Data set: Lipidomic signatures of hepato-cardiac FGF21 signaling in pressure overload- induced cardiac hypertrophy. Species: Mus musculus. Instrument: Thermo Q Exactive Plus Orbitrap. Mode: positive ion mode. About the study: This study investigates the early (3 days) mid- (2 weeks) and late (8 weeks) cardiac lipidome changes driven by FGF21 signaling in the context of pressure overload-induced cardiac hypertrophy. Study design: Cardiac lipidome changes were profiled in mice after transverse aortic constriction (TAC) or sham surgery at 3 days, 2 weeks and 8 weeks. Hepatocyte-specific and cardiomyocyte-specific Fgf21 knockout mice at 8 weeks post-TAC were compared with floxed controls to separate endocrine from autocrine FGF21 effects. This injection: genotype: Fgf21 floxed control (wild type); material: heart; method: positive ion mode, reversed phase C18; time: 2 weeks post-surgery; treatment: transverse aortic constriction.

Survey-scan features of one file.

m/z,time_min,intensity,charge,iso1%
434.2747,3.80,7.0e4,-,-
864.5754,3.82,1.7e5,1,56
878.5911,3.82,1.0e5,1,71
920.6381,3.82,9.0e4,-,-
836.5442,3.83,7.9e5,1,53
337.2731,3.83,7.2e5,1,23
385.2736,3.83,6.1e5,1,30
841.4996,3.83,3.2e5,1,50
819.5178,3.83,1.6e5,1,50
863.4813,3.83,1.0e5,1,54
801.5072,3.83,7.9e4,-,-
906.6222,3.83,7.0e4,1,60
521.4317,3.87,1.9e5,1,32
511.4837,3.87,1.1e5,-,-
424.3784,3.87,9.6e4,-,-
665.5105,3.88,1.3e5,1,38
593.4893,3.88,9.3e4,-,-
808.5493,3.88,9.2e4,1,67
826.5389,3.91,3.4e5,1,51
668.5678,3.91,1.7e5,1,44
580.5155,3.95,7.6e5,1,31
488.8818,3.98,7.4e4,2,50
752.5230,4.00,6.9e4,1,42
810.5438,4.02,1.6e5,1,49
962.7408,4.03,1.1e6,1,61
321.5847,4.03,4.4e5,3,64
195.1227,4.03,1.3e5,-,-
361.2732,4.03,8.6e4,-,-
594.4496,4.04,1.7e5,1,35
838.5598,4.04,1.6e5,1,56
886.5597,4.06,8.4e4,1,56
344.2943,4.08,8.0e4,-,-
750.5646,4.08,6.9e4,-,-
856.5126,4.09,1.6e5,1,53
387.2890,4.09,8.2e4,-,-
760.5280,4.09,8.1e4,1,46
612.1637,4.10,9.6e4,1,48
336.2595,4.11,8.1e5,3,61
784.4914,4.11,1.3e5,1,51
624.5411,4.14,1.8e5,1,35
801.5526,4.14,1.7e5,1,47
828.5637,4.14,9.5e4,1,42
829.5838,4.14,8.4e4,-,-
842.5791,4.14,7.9e4,1,46
830.5893,4.16,7.6e4,-,-
337.2731,4.18,9.7e5,1,23
788.5441,4.18,3.9e5,1,48
882.5285,4.18,2.2e5,1,51
793.4996,4.18,2.2e5,1,46
771.5178,4.18,1.3e5,1,45
424.3337,4.18,1.0e5,-,-
815.4814,4.18,8.0e4,-,-
816.5757,4.18,7.7e4,1,47
766.4814,4.19,2.3e5,1,46
536.4891,4.21,7.0e5,1,31
776.5812,4.22,1.2e5,1,43
802.5387,4.25,9.8e5,1,50
768.4969,4.25,8.0e4,1,49
874.5363,4.26,8.9e4,1,47
774.5646,4.26,6.9e4,1,46
852.5541,4.28,1.5e6,1,54
496.4725,4.28,2.5e5,1,29
868.5852,4.28,7.4e4,1,51
796.5488,4.29,1.1e5,1,55
806.5693,4.31,8.2e4,1,44
778.5383,4.32,5.1e5,1,44
412.8072,4.33,1.8e5,-,-
832.5121,4.33,1.5e5,1,49
1006.7663,4.35,1.5e6,1,62
336.2594,4.35,2.8e5,3,69
195.1227,4.35,1.5e5,-,-
608.4647,4.35,8.0e4,-,-
905.5145,4.35,7.4e4,1,65
623.5032,4.36,1.8e5,1,42
900.5592,4.36,1.6e5,1,48
597.4876,4.36,8.0e4,-,-
752.5223,4.39,1.3e5,1,44
850.5955,4.39,7.8e4,1,53
340.3203,4.40,4.7e5,1,21
737.6033,4.40,2.8e5,1,45
369.3049,4.40,1.2e5,2,53
691.5378,4.40,9.0e4,-,-
848.5795,4.40,7.8e4,1,70
787.5957,4.41,2.3e5,1,41
866.5904,4.41,1.5e5,1,57
446.3110,4.41,8.4e4,-,-
580.5140,4.43,1.3e5,1,35
432.2953,4.43,9.8e4,-,-
823.6043,4.45,1.3e6,1,50
412.3053,4.45,6.1e5,2,48
514.5343,4.45,5.4e5,1,37
693.5409,4.45,3.9e5,1,38
424.4871,4.45,3.1e5,1,32
850.5351,4.47,5.9e5,1,51
776.2320,4.47,2.1e5,1,68
760.4913,4.48,8.5e4,1,51
810.5071,4.50,4.0e5,1,56
599.5034,4.50,3.7e5,1,39
618.4647,4.50,3.2e5,1,35
876.5592,4.50,2.6e5,1,48
